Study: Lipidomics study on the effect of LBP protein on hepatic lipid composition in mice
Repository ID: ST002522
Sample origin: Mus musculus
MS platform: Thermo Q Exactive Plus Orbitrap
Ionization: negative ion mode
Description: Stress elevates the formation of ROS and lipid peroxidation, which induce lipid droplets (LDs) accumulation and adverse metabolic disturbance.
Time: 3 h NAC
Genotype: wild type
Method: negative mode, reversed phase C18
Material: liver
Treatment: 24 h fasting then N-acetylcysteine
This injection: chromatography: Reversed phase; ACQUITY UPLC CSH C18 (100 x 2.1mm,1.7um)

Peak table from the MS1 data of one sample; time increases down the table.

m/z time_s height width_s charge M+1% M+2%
856.512 524 1.2e6 5 - - -
772.529 524 1.2e6 5 - - -
747.519 526 7.3e7 8 1 44 11
861.550 527 3.9e7 7 1 48 15
834.566 527 3.0e7 5 1 55 15
580.495 527 3.2e6 5 1 41 -
1546.085 527 2.1e6 9 1 112 71
870.548 528 2.2e6 9 1 49 -
1592.123 528 1.1e6 5 - - -
802.561 530 4.4e8 8 1 48 13
1560.122 530 1.3e7 5 1 91 46
200.640 530 4.9e6 8 2 14 -
742.539 530 3.9e6 8 1 42 -
200.891 530 2.3e6 8 - - -
200.646 530 2.1e6 6 2 13 -
200.897 530 1.1e6 6 - - -
749.581 532 3.2e6 6 1 53 -
797.535 532 2.7e6 6 1 48 -
794.536 532 1.0e6 6 1 39 -
864.577 533 1.3e7 7 1 51 18
814.539 533 5.2e6 5 1 54 16
860.582 533 2.8e6 7 1 36 -
878.554 533 1.6e6 5 1 59 -
810.529 535 6.5e6 30 1 53 -
722.513 535 2.4e6 5 1 41 -
1586.136 535 1.8e6 8 1 107 56
828.577 536 1.1e8 7 1 50 15
1173.761 536 2.6e6 5 1 74 -
207.144 536 1.3e6 7 - - -
896.564 536 1.2e6 8 1 46 -
1612.151 536 1.1e6 7 1 94 -
768.556 536 1.1e6 7 1 33 -
425.364 536 1.1e6 8 1 39 -
738.508 538 1.3e8 7 1 46 12
1522.084 538 1.4e6 7 1 96 48
806.497 538 1.3e6 7 1 43 15
1496.070 538 9.7e5 5 1 93 51
836.581 539 7.2e6 7 1 50 16
1175.776 539 5.1e6 7 1 82 34
1221.782 539 1.7e6 5 1 82 36
